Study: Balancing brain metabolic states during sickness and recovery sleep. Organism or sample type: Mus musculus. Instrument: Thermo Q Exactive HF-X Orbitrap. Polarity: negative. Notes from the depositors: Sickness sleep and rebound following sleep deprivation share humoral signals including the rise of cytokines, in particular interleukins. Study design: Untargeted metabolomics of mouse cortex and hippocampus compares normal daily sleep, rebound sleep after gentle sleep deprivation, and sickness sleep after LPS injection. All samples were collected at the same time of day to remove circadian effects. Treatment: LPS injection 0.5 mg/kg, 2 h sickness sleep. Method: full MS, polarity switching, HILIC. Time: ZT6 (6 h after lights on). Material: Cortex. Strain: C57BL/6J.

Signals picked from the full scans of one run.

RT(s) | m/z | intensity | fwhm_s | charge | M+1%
970 | 244.9315 | 5.6e5 | 11 | - | -
970 | 304.8693 | 5.3e5 | 7 | - | -
970 | 504.7562 | 5.1e5 | 5 | - | -
970 | 344.8232 | 5.0e5 | 7 | - | -
970 | 356.8326 | 4.8e5 | 9 | - | -
970 | 412.7990 | 4.7e5 | 6 | - | -
970 | 296.8946 | 4.5e5 | 10 | - | -
970 | 478.7707 | 4.0e5 | 5 | - | -
970 | 252.9049 | 3.9e5 | 10 | - | -
970 | 384.8161 | 3.4e5 | 5 | - | -
970 | 466.7613 | 3.0e5 | 6 | - | -
971 | 342.8251 | 2.7e6 | 7 | - | -
971 | 398.7916 | 1.3e6 | 6 | - | -
971 | 372.8063 | 5.1e5 | 9 | - | -
971 | 494.7447 | 4.0e5 | 6 | - | -
971 | 482.7351 | 3.6e5 | 4 | - | -
971 | 334.8506 | 3.4e5 | 9 | - | -
971 | 400.7896 | 3.4e5 | 6 | - | -
971 | 602.6760 | 3.4e5 | 5 | - | -
972 | 162.9474 | 3.0e6 | 6 | - | -
972 | 320.8432 | 1.6e6 | 9 | - | -
972 | 290.8608 | 1.3e6 | 8 | - | -
972 | 194.9078 | 1.1e6 | 8 | - | -
972 | 480.7374 | 1.1e6 | 6 | - | -
972 | 416.7637 | 6.3e5 | 10 | - | -
972 | 282.8874 | 5.5e5 | 7 | - | -
972 | 428.7727 | 4.4e5 | 9 | - | -
972 | 580.6939 | 3.4e5 | 7 | - | -
972 | 536.7042 | 3.2e5 | 7 | - | -
973 | 358.7992 | 3.6e6 | 8 | 1 | 3
973 | 414.7656 | 1.8e6 | 8 | - | -
973 | 496.7114 | 1.3e6 | 8 | - | -
973 | 498.7093 | 5.8e5 | 8 | - | -
973 | 420.7995 | 4.5e5 | 8 | - | -
973 | 552.6780 | 4.5e5 | 8 | - | -
973 | 510.7183 | 3.9e5 | 8 | - | -
973 | 174.9527 | 3.9e5 | 15 | - | -
973 | 322.8414 | 2.9e5 | 8 | - | -
974 | 87.0451 | 2.9e6 | 12 | - | -
974 | 112.0515 | 2.3e6 | 47 | - | -
974 | 596.6681 | 3.8e5 | 7 | - | -
974 | 458.7556 | 3.2e5 | 8 | - | -
974 | 160.9447 | 2.9e5 | 11 | - | -
975 | 157.1232 | 3.5e6 | 9 | - | -
975 | 78.9590 | 2.9e6 | 11 | - | -
975 | 350.8245 | 1.1e6 | 20 | - | -
975 | 74.9678 | 7.5e5 | 13 | - | -
975 | 240.8573 | 5.5e5 | 11 | - | -
975 | 634.6242 | 4.1e5 | 12 | - | -
975 | 100.9646 | 2.7e5 | 11 | - | -
976 | 138.0195 | 3.7e6 | 13 | - | -
976 | 200.9033 | 2.5e6 | 12 | - | -
976 | 306.8347 | 1.9e6 | 19 | - | -
976 | 312.8687 | 1.6e6 | 21 | - | -
976 | 474.7294 | 8.6e5 | 11 | - | -
976 | 210.8818 | 6.9e5 | 11 | - | -
976 | 360.8618 | 5.5e5 | 10 | - | -
976 | 450.7808 | 5.3e5 | 18 | - | -
976 | 183.9652 | 5.0e5 | 16 | - | -
976 | 300.8595 | 5.0e5 | 11 | - | -
976 | 308.8329 | 3.9e5 | 20 | - | -
976 | 242.8949 | 3.9e5 | 11 | - | -
976 | 218.9138 | 3.8e5 | 11 | - | -
976 | 476.7275 | 3.7e5 | 11 | - | -
976 | 570.6497 | 3.5e5 | 12 | - | -
976 | 528.6906 | 3.4e5 | 15 | - | -
976 | 652.5962 | 3.3e5 | 11 | - | -
976 | 400.8156 | 3.2e5 | 9 | - | -
976 | 314.8669 | 2.7e5 | 19 | - | -
976 | 566.6465 | 2.7e5 | 16 | - | -
977 | 250.8683 | 3.3e6 | 18 | - | -
977 | 430.7394 | 3.0e6 | 11 | 1 | 4
977 | 512.6852 | 2.3e6 | 11 | 1 | 5
977 | 216.9157 | 2.2e6 | 12 | - | -
977 | 298.8613 | 2.1e6 | 11 | - | -
977 | 177.9313 | 1.9e6 | 12 | - | -
977 | 436.7734 | 1.7e6 | 12 | 1 | 4
977 | 141.9735 | 1.4e6 | 13 | - | -
977 | 166.9935 | 1.2e6 | 52 | - | -
977 | 398.8176 | 9.4e5 | 11 | - | -
977 | 254.8716 | 8.2e5 | 13 | - | -
977 | 97.9837 | 7.1e5 | 15 | - | -
977 | 172.9259 | 6.4e5 | 11 | - | -
977 | 650.5981 | 6.1e5 | 10 | - | -
977 | 568.6524 | 5.5e5 | 11 | - | -
977 | 614.6399 | 3.8e5 | 11 | - | -
977 | 352.8226 | 2.9e5 | 19 | - | -
977 | 179.9294 | 2.8e5 | 13 | - | -
977 | 712.5985 | 2.7e5 | 9 | 1 | 37
979 | 119.0015 | 1.2e6 | 15 | - | -
979 | 252.8664 | 5.2e5 | 20 | - | -
979 | 199.9085 | 3.8e5 | 12 | - | -
979 | 160.9526 | 3.3e5 | 12 | - | -
979 | 378.7693 | 3.2e5 | 11 | - | -
979 | 412.8249 | 3.2e5 | 20 | - | -
979 | 268.8788 | 3.1e5 | 21 | - | -
979 | 574.6858 | 2.9e5 | 11 | - | -
980 | 612.6418 | 5.8e5 | 11 | - | -
980 | 536.7299 | 4.9e5 | 11 | - | -
981 | 91.0220 | 4.4e6 | 7 | - | -
